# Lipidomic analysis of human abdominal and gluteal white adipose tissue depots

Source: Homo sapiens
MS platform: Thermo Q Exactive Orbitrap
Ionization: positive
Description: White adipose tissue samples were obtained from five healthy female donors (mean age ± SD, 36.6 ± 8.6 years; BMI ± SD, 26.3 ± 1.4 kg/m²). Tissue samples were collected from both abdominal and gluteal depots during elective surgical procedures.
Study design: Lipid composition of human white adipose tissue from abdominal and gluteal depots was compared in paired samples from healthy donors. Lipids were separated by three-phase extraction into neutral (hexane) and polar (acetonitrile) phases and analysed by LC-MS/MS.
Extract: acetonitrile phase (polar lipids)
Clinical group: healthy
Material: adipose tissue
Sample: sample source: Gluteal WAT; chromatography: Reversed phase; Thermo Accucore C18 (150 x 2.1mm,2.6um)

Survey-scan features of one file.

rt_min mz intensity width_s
24.69 476.3313 5.5e4 19
24.69 356.2893 5.5e4 54
24.69 633.8075 4.6e4 37
24.69 548.3478 4.0e4 16
24.74 846.4863 5.5e4 32
24.78 585.4777 5.4e4 66
24.78 528.9133 5.4e4 32
24.78 830.8086 5.2e4 32
24.78 833.2429 4.4e4 27
24.78 305.1733 4.2e4 29
24.82 904.7630 5.9e4 77
24.82 774.2750 5.8e4 104
24.82 271.1158 5.0e4 27
24.87 252.2043 5.1e4 48
24.87 460.2938 5.0e4 29
24.91 838.8398 1.5e5 547
24.91 638.3102 5.5e4 82
24.91 341.0944 5.4e4 45
24.91 263.0822 4.9e4 13
24.91 341.2691 4.8e4 42
24.91 326.3423 4.4e4 19
24.96 894.8118 6.5e4 53
24.96 356.3894 5.5e4 117
24.96 557.8648 4.7e4 16
25.00 820.7400 5.8e4 67
25.13 762.8213 8.5e4 499
25.13 906.8277 8.4e4 149
25.13 565.8199 5.8e4 80
25.13 659.5154 5.6e4 171
25.13 886.7686 5.2e4 45
25.13 297.2067 4.4e4 24
25.18 615.5801 4.9e4 40
25.22 770.8525 2.3e5 633
25.22 896.7981 8.9e4 258
25.22 460.9253 8.8e4 560
25.22 281.2118 6.0e4 152
25.22 454.8667 4.1e4 29
25.27 964.7860 6.2e4 218
25.27 655.5720 4.4e4 16
25.27 614.5737 4.3e4 21
25.31 341.0944 4.8e4 19
25.35 499.9060 1.0e5 574
25.35 461.3654 5.0e4 40
25.40 567.8935 8.3e4 603
25.40 446.3485 6.2e4 192
25.40 392.9376 5.7e4 114
25.40 264.9290 4.9e4 29
25.40 260.9496 4.4e4 24
25.44 300.2175 6.0e4 109
25.44 272.2226 5.6e4 21
25.44 642.5332 4.7e4 34
25.44 362.2910 4.7e4 32
25.49 561.1109 6.0e4 80
25.49 528.9135 5.8e4 40
25.49 356.2893 5.1e4 32
25.53 767.7849 5.3e4 16
25.53 369.2642 4.5e4 50
25.57 294.2411 6.1e4 298
25.57 633.8073 5.5e4 27
25.57 460.2933 5.4e4 48
25.57 509.3889 5.2e4 24
25.57 904.7637 5.0e4 16
25.57 703.8684 4.7e4 50
25.57 329.1600 4.4e4 21
25.66 558.5107 6.9e4 269
25.66 328.2571 4.9e4 29
25.71 325.2008 6.3e4 200
25.71 852.7309 4.6e4 24
25.75 351.2531 4.8e4 42
25.80 406.9537 6.0e4 181
25.84 556.9444 6.9e4 170
25.84 481.2850 6.0e4 141
25.84 655.5724 5.4e4 40
25.84 353.2309 5.0e4 16
25.84 303.2899 4.8e4 32
25.84 740.7665 4.4e4 27
25.88 271.1159 5.0e4 40
25.88 679.3675 4.2e4 35
25.97 820.7791 6.7e4 74
25.97 610.5419 6.2e4 210
25.97 280.2357 5.5e4 72
26.02 593.5994 6.1e4 69
26.02 281.2117 4.9e4 37
26.06 542.9290 5.6e4 114
26.11 643.8364 5.9e4 40
26.11 263.1648 5.1e4 13
26.11 684.6134 4.9e4 11
26.15 845.8016 7.0e4 403
26.15 696.5789 6.0e4 88
26.15 333.3352 5.9e4 146
26.15 810.7184 4.6e4 24
26.19 272.2226 5.3e4 74
26.19 509.3892 4.5e4 24
26.24 402.3584 5.6e4 42
26.24 454.8666 5.0e4 27
26.28 852.7312 5.3e4 19
26.33 450.8967 5.9e4 37
26.37 627.2376 6.4e4 117
26.37 687.4432 6.2e4 24
26.37 304.2489 5.6e4 19
26.37 311.2952 5.2e4 16
26.37 315.1789 5.1e4 48
26.37 641.4676 5.0e4 16
26.37 276.8788 4.9e4 13
26.41 432.9195 4.4e4 34
26.46 416.3744 5.0e4 56
26.46 341.2688 4.6e4 50
26.50 767.7849 5.7e4 48
26.50 886.7684 5.1e4 32
26.50 347.3162 4.4e4 21
26.59 742.7633 4.9e4 21
26.64 297.2066 5.0e4 29
26.68 362.2909 4.9e4 35
26.73 794.7245 6.4e4 128
26.73 761.2217 6.0e4 96
26.73 357.2043 5.1e4 37
26.73 269.1374 5.0e4 21
26.77 566.5715 6.9e4 114
26.77 266.1736 5.1e4 19
26.81 740.7661 5.3e4 16
26.86 536.1668 1.7e5 534
26.86 325.2928 1.3e5 16
26.86 665.4618 8.0e4 471
26.86 623.3050 6.2e4 11
26.86 369.2641 5.5e4 80
26.86 326.2332 4.5e4 32
26.90 422.3272 1.7e5 157
26.90 450.3587 1.0e5 181
26.90 409.3730 5.4e4 53
26.90 402.3585 5.1e4 21
26.90 347.3163 4.7e4 32
26.90 390.7997 4.4e4 24
26.95 797.7432 5.3e4 32
26.95 275.2010 4.4e4 32
26.99 389.2692 5.8e4 104
26.99 461.3651 4.7e4 53
27.04 419.3165 5.7e5 727
27.04 328.0821 2.6e5 770
27.04 637.3065 1.9e5 781
27.04 277.1288 1.6e5 1229
27.04 464.3750 6.6e4 220
27.04 303.2900 5.4e4 114
27.04 404.8226 5.2e4 24
27.08 495.8350 1.2e5 459
27.08 837.7377 7.4e4 474
27.08 675.4156 7.4e4 85
27.08 742.7633 5.8e4 32
27.08 523.4733 5.4e4 45
27.08 283.8403 5.1e4 37
27.08 555.7913 4.8e4 21
27.08 905.7633 4.8e4 24
27.12 363.2534 1.3e5 428
27.12 832.2420 7.2e4 114
27.12 356.2892 6.5e4 154
27.12 726.6253 5.9e4 304
27.12 281.8433 5.8e4 45
27.12 480.3696 5.5e4 48
27.12 306.2433 5.4e4 130
27.12 532.3857 5.1e4 48
27.12 271.1159 5.1e4 19
27.17 372.3201 2.2e5 730
27.17 257.1905 1.3e5 566
27.17 648.4639 9.2e4 751
27.17 338.3425 6.1e4 16
27.17 774.2747 5.6e4 122
27.17 614.5735 5.3e4 61
27.17 460.2933 5.2e4 90
27.21 688.5224 7.0e4 303
27.21 454.8663 5.1e4 21
27.26 448.2811 5.5e4 19
27.26 407.2798 4.6e4 40
27.30 376.2702 1.3e5 516
27.30 550.2190 9.4e4 521
27.30 282.2798 7.0e4 607
27.30 255.1960 6.8e4 436
27.30 504.3212 6.8e4 255
27.30 684.6140 6.2e4 74
27.30 326.3424 5.8e4 146
27.30 300.2176 5.5e4 21
27.30 833.2426 5.4e4 58
27.35 820.7399 7.7e4 199
27.35 341.0943 7.0e4 247
27.35 326.2331 6.1e4 48
27.35 280.2358 6.1e4 149
27.39 459.3031 8.6e4 1008
27.39 874.7872 7.9e4 263
27.39 475.4157 7.5e4 242
27.39 638.3102 7.4e4 372
27.39 361.8565 6.3e4 88
27.43 284.9618 2.9e5 398
27.43 400.8283 1.5e5 361
27.43 429.8443 9.8e4 401
27.43 332.8404 7.2e4 149
27.43 852.7316 7.0e4 114
27.43 371.8853 6.5e4 149
27.43 696.5787 5.9e4 104
27.43 476.3309 5.7e4 101
27.43 414.8505 4.8e4 24
27.48 593.5996 7.8e4 112
27.48 293.8692 5.7e4 21
27.48 336.2389 5.6e4 72
27.48 761.2220 5.2e4 29
27.52 377.3270 1.2e5 1234
27.52 317.3056 4.9e4 72
27.57 549.5084 2.6e5 398
27.57 485.8063 6.3e4 82
27.57 427.2460 4.8e4 27
27.61 417.8184 6.5e4 69
27.61 548.3477 5.8e4 21
27.61 392.7963 5.4e4 112
27.66 314.1474 2.5e5 775
27.66 291.8721 7.3e4 213
27.66 633.8074 5.9e4 66
27.66 820.7800 5.3e4 29
27.66 555.7913 5.1e4 16
27.70 313.0978 1.1e5 377
27.70 862.7514 1.0e5 684
27.70 415.2119 4.4e4 29
27.74 363.1723 6.4e4 415
27.79 427.8475 1.4e5 593
27.79 419.8155 6.3e4 66
27.79 283.8403 6.1e4 19
27.79 460.7840 5.8e4 50
27.83 267.1724 1.7e5 1274
27.83 904.7627 6.3e4 35
27.88 402.8252 1.5e5 361
27.88 448.2813 4.9e4 19
27.92 674.4125 1.5e5 791
27.92 433.3322 1.4e5 548
27.92 261.1492 6.5e4 117
27.92 402.3584 6.0e4 58
27.92 338.3425 4.8e4 11
27.96 293.1965 1.4e5 1325
27.96 330.0091 1.4e5 524
27.96 432.3328 8.4e4 1008
27.96 390.3226 5.8e4 32
27.96 415.1066 5.8e4 143
27.96 329.3613 5.2e4 104
27.96 281.8431 5.1e4 21
27.96 596.7592 5.0e4 24
27.96 351.2529 4.3e4 19
28.01 359.8595 9.3e4 385
28.01 328.2571 6.5e4 37
28.01 334.8374 6.4e4 143
28.01 281.2117 5.5e4 146
28.01 266.8501 5.4e4 133
28.01 446.3483 4.8e4 53
28.05 301.9009 9.3e4 1000
28.05 585.4775 5.7e4 133
28.05 808.7523 5.0e4 21
28.05 710.6295 4.7e4 32
28.10 295.2127 6.6e4 258
28.10 267.2324 5.9e4 196
28.10 659.5144 5.6e4 154
28.10 269.1372 5.1e4 64
28.14 453.3263 2.0e5 1000
28.14 563.8228 1.1e5 444
28.14 344.2993 5.8e4 13
28.14 487.8032 5.7e4 21
28.14 701.7943 5.5e4 16
28.19 601.4720 6.1e4 204
28.19 853.7309 5.7e4 120
28.19 405.2645 5.4e4 50
28.19 293.8690 5.4e4 24
28.19 270.3160 5.1e4 27
28.19 409.3730 5.1e4 48
28.23 328.0121 1.6e5 550
28.23 468.8160 1.3e5 369
28.23 687.2031 6.6e4 356
28.23 264.8531 6.0e4 98
28.23 367.2467 5.9e4 72
28.27 285.2986 9.1e4 917
28.27 907.7810 6.4e4 258
28.27 863.7542 5.8e4 29
28.32 497.4255 9.2e4 633
28.32 497.8320 8.1e4 524
28.32 672.5268 7.1e4 596
28.32 537.3957 5.2e4 40
28.32 660.2921 5.1e4 27
28.36 565.8198 8.5e4 425
28.36 699.5975 6.8e4 346
28.36 276.8790 6.4e4 114
28.36 726.6251 6.1e4 66
28.36 879.8220 5.8e4 19
28.41 280.1630 2.5e5 735
28.41 476.3310 5.5e4 16
28.41 774.2744 5.4e4 80
28.41 311.2951 5.3e4 27
28.45 285.2430 1.1e5 1143
28.45 404.3015 9.3e4 863
28.45 333.3351 7.0e4 191
28.45 296.2308 6.1e4 383
28.45 261.1491 6.0e4 40
28.50 336.3113 1.0e5 1269
28.54 275.2587 1.8e5 738
28.54 252.1892 1.2e5 1264
28.54 274.8818 1.1e5 380
28.54 329.1599 6.0e4 165
28.54 300.2175 5.7e4 61
28.58 411.1730 1.4e5 708
28.58 336.2387 6.0e4 56
28.63 271.1158 5.8e4 90
28.63 303.2900 5.5e4 50
28.67 370.1292 1.7e5 673
28.67 448.3514 8.5e4 491
28.67 371.8853 6.4e4 50
28.67 904.7622 6.1e4 24
28.67 419.8153 5.6e4 24
28.67 518.3705 5.1e4 19
28.72 675.4159 6.5e4 66
28.72 267.2324 6.0e4 56
28.76 286.9588 3.0e5 385
28.76 309.2277 1.9e5 1394
28.76 401.2183 1.2e5 676
28.76 761.2209 4.9e4 21
28.81 550.5114 5.5e4 50
28.85 315.2537 1.1e5 572
28.85 478.1793 8.8e4 665
28.85 655.5720 5.3e4 13
28.85 313.1626 5.0e4 13
28.89 470.8129 1.3e5 393
28.89 538.8007 1.2e5 380
28.94 291.2536 1.9e5 968
28.94 388.3430 1.2e5 791
28.94 276.8790 5.4e4 16
28.94 552.5073 5.4e4 35
28.98 701.2560 7.1e4 436
28.98 383.3162 6.6e4 64
28.98 391.3417 5.9e4 69
29.03 419.2479 2.6e5 732
29.03 425.3662 1.1e5 884
29.03 270.3162 5.8e4 24
29.07 672.7787 1.0e5 391
29.12 836.7348 1.3e5 738
29.12 894.8110 8.3e4 205
29.12 696.5791 7.9e4 50
29.12 693.8395 7.2e4 24
29.12 450.3589 7.1e4 19
29.12 272.2226 5.3e4 37
29.16 618.3498 2.3e5 762
29.16 810.7517 6.8e4 61
29.16 659.5146 6.3e4 77
29.16 794.7252 5.9e4 13
29.20 593.5994 6.1e4 43
29.20 627.2377 5.9e4 74
29.25 396.3678 2.1e5 1002
29.25 571.4617 1.2e5 986
29.25 319.2849 1.1e5 823
29.25 325.2929 6.8e4 143
29.25 324.2176 6.2e4 24
29.25 559.5175 5.9e4 77
29.25 392.9377 5.7e4 32
29.29 464.3751 5.7e4 58
29.29 315.1789 5.2e4 16
29.34 808.7526 6.2e4 43
29.34 312.2535 5.9e4 58
29.38 273.1855 2.2e5 598
29.38 699.7975 9.3e4 335
29.38 610.5415 6.5e4 21
29.38 369.2641 5.7e4 21
29.38 701.7951 5.7e4 77
29.43 255.2324 1.6e5 1075
29.43 536.8036 1.2e5 393
29.43 325.2377 6.7e4 353
29.43 585.4775 5.9e4 56
29.47 311.1273 7.6e4 284
29.47 414.8504 5.3e4 21
29.51 893.8007 1.1e5 978
29.51 846.4863 6.9e4 428
29.51 272.2226 5.4e4 13
29.56 352.2468 7.2e4 151
29.56 326.2332 5.9e4 27
29.60 280.2358 5.6e4 29
29.60 523.4730 5.1e4 21
29.65 601.4719 7.5e4 72
29.65 837.7380 6.6e4 29
29.69 271.1896 7.5e4 693
29.69 351.2528 6.2e4 48
29.69 328.2570 5.3e4 53
29.74 439.3833 1.3e5 1261
29.74 259.1910 1.3e5 711
29.74 287.2223 1.0e5 711
29.74 557.4462 9.3e4 1000
29.74 956.7550 6.5e4 48
29.78 356.3892 6.4e4 263
29.78 276.8790 6.3e4 24
29.78 518.3702 5.6e4 37
29.82 469.3301 2.5e5 778
29.82 628.4995 1.4e5 467
29.82 606.7882 1.1e5 409
29.82 333.3005 9.7e4 1167
29.82 371.8853 6.9e4 48
29.82 270.2148 6.8e4 69
29.82 476.9048 5.9e4 32
29.82 303.2900 5.8e4 29
29.82 614.9032 5.8e4 40
29.82 460.2931 5.7e4 29
29.87 478.8449 4.2e5 491
29.87 270.2797 1.4e5 762
29.87 371.1019 8.4e4 550
